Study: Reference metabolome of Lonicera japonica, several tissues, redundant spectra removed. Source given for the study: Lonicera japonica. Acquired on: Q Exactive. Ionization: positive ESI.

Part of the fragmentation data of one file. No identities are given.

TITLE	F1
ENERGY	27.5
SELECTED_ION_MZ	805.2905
#|Ion m/z|int
1|67.055|55
2|71.050|48
3|81.071|40
4|85.029|101
5|86.097|40
6|153.018|269
7|167.070|92
8|184.073|141
9|287.055|58
10|295.060|77
11|297.040|44
12|303.065|97
13|311.055|84
14|323.055|266
15|324.062|47
16|331.060|114
17|337.070|48
18|349.071|115
19|350.078|143
20|433.165|324
21|461.160|999
22|479.170|810
23|497.181|714
24|659.235|88

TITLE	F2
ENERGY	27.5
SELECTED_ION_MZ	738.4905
#|Ion m/z|int
1|60.082|53
2|86.097|260
3|125.000|175
4|184.073|999
5|688.454|72

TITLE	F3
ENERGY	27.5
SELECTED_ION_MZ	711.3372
#|Ion m/z|int
1|153.018|42
2|287.055|999

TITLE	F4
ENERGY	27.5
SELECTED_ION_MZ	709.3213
#|Ion m/z|int
1|153.018|46
2|287.055|999

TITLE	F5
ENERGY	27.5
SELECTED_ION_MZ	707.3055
#|Ion m/z|int
1|153.018|51
2|287.055|999

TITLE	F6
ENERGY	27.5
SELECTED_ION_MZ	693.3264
#|Ion m/z|int
1|153.018|45
2|271.060|999

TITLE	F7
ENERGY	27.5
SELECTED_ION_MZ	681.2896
#|Ion m/z|int
1|153.018|42
2|287.055|999

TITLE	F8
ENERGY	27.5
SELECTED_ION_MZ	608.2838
#|Ion m/z|int
1|136.062|999
2|348.070|315

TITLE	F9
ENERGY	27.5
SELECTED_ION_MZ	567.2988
#|Ion m/z|int
1|56.966|69
2|252.067|61
3|303.126|156
4|321.137|999
5|339.147|60
6|344.153|146
7|567.300|380

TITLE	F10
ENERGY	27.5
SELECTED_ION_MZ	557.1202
#|Ion m/z|int
1|85.029|123
2|101.009|196
3|119.019|505
4|131.019|249
5|143.019|341
6|145.035|485
7|155.019|236
8|157.035|165
9|159.050|136
10|161.030|467
11|169.035|313
12|173.030|460
13|185.030|745
14|187.045|575
15|197.030|270
16|199.045|121
17|203.040|557
18|213.025|147
19|215.040|249
20|227.040|119
21|231.035|210
22|245.051|999
23|263.062|138
24|271.066|119
25|275.025|573
26|275.061|354
27|287.025|186
28|293.036|198
29|305.035|154
30|305.072|164
31|335.046|195
32|359.046|292
33|377.056|538
34|395.067|699
35|539.109|115
36|557.118|253

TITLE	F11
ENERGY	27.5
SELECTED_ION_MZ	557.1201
#|Ion m/z|int
1|101.009|169
2|119.019|487
3|131.019|185
4|143.019|237
5|145.035|338
6|155.019|201
7|157.035|164
8|159.050|106
9|161.030|440
10|169.035|205
11|173.029|399
12|185.029|753
13|187.045|375
14|197.029|253
15|203.040|597
16|213.024|113
17|215.040|258
18|221.050|102
19|227.040|121
20|231.035|178
21|245.051|999
22|263.061|127
23|275.025|457
24|275.061|357
25|287.025|114
26|287.061|95
27|293.035|152
28|305.035|118
29|305.072|122
30|335.045|178
31|359.046|243
32|365.093|91
33|377.056|487
34|395.067|497
35|539.110|104
36|557.118|228

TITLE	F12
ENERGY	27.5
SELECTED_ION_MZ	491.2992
#|Ion m/z|int
1|128.052|45
2|241.733|45
3|269.974|47
4|491.300|999
